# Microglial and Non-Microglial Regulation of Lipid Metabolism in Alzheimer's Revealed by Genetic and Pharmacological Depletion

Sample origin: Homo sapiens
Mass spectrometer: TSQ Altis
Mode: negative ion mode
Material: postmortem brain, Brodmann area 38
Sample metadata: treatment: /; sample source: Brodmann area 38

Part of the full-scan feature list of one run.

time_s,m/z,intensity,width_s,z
44,642.0,4.9e4,18,-
44,974.8,4.8e4,8,1
44,954.9,4.2e4,12,-
44,694.9,4.1e4,6,-
44,638.9,3.8e4,7,-
44,991.1,3.5e4,5,-
44,973.2,3.4e4,11,-
44,937.1,3.3e4,6,-
45,742.2,7.2e4,6,-
45,724.2,6.8e4,10,-
45,693.0,6.5e4,5,-
45,815.1,5.8e4,3,-
45,872.6,5.5e4,14,-
45,632.5,5.2e4,17,-
45,870.0,4.7e4,33,-
45,948.8,4.4e4,18,-
45,940.6,3.6e4,12,-
45,814.2,3.5e4,8,-
45,992.4,3.5e4,14,-
45,977.1,3.2e4,23,-
45,968.5,2.0e4,6,-
46,901.1,4.0e4,13,-
46,962.0,3.8e4,13,-
47,782.9,7.8e4,12,-
47,681.7,5.1e4,7,-
47,938.3,4.5e4,10,-
47,946.8,4.3e4,13,-
47,967.0,4.2e4,22,-
47,971.6,4.1e4,12,1
47,742.9,1.1e5,7,-
47,807.7,7.4e4,6,-
47,786.1,6.4e4,5,-
47,654.9,5.2e4,18,-
47,612.6,4.7e4,11,-
47,976.0,4.0e4,6,-
47,616.6,3.9e4,10,-
47,930.3,2.7e4,11,-
48,883.6,8.1e4,6,-
48,787.0,7.5e4,5,-
48,761.8,6.9e4,8,-
48,732.8,6.6e4,14,-
48,612.9,5.9e4,6,-
48,696.6,5.5e4,10,-
48,995.8,4.7e4,4,-
48,935.3,3.7e4,9,-
49,676.1,5.6e4,11,-
49,900.6,4.4e4,10,-
49,968.9,3.2e4,6,-
49,919.4,3.0e4,10,-
49,984.3,2.9e4,5,-
49,999.4,2.7e4,7,-
50,722.4,9.0e4,6,-
50,997.0,7.3e4,4,-
50,785.0,6.8e4,8,-
50,741.5,6.8e4,9,-
50,905.7,6.7e4,28,-
50,913.1,6.6e4,10,-
50,740.1,5.6e4,6,-
50,712.2,5.2e4,12,-
50,903.4,4.7e4,4,-
50,858.2,4.4e4,14,-
50,867.1,3.8e4,13,-
51,607.4,6.4e4,6,-
51,873.0,5.6e4,8,-
51,733.6,5.5e4,18,-
51,656.6,5.2e4,14,-
51,669.1,4.9e4,10,-
51,608.8,4.4e4,10,-
51,892.3,4.2e4,10,-
51,671.9,5.5e4,11,-
51,987.2,5.3e4,3,1
51,882.4,5.2e4,8,-
51,966.5,4.5e4,17,-
51,719.9,4.5e4,8,-
51,944.2,4.0e4,12,-
51,896.0,3.1e4,7,-
51,983.8,3.1e4,12,-
51,643.7,3.0e4,10,-
51,995.2,2.8e4,5,-
52,771.0,7.6e4,6,-
52,697.9,6.3e4,6,-
52,609.5,5.8e4,5,-
52,852.1,5.6e4,10,-
52,638.3,5.5e4,6,-
52,941.3,4.7e4,4,-
52,871.5,4.7e4,7,1
52,986.4,4.6e4,5,-
52,924.3,4.4e4,10,-
52,980.9,3.3e4,5,-
53,783.7,5.6e4,10,-
53,951.1,5.2e4,19,-
53,920.4,5.1e4,3,-
53,964.0,2.7e4,4,-
54,861.3,7.7e4,6,-
54,617.4,5.0e4,7,-
55,741.2,7.1e4,5,-
55,677.1,5.2e4,6,-
55,755.9,9.3e4,9,-
55,646.1,6.7e4,6,-
55,926.6,4.6e4,18,-
55,940.0,3.7e4,8,-
55,939.2,3.5e4,15,-
57,623.1,5.8e4,20,-
57,632.7,4.1e4,6,-
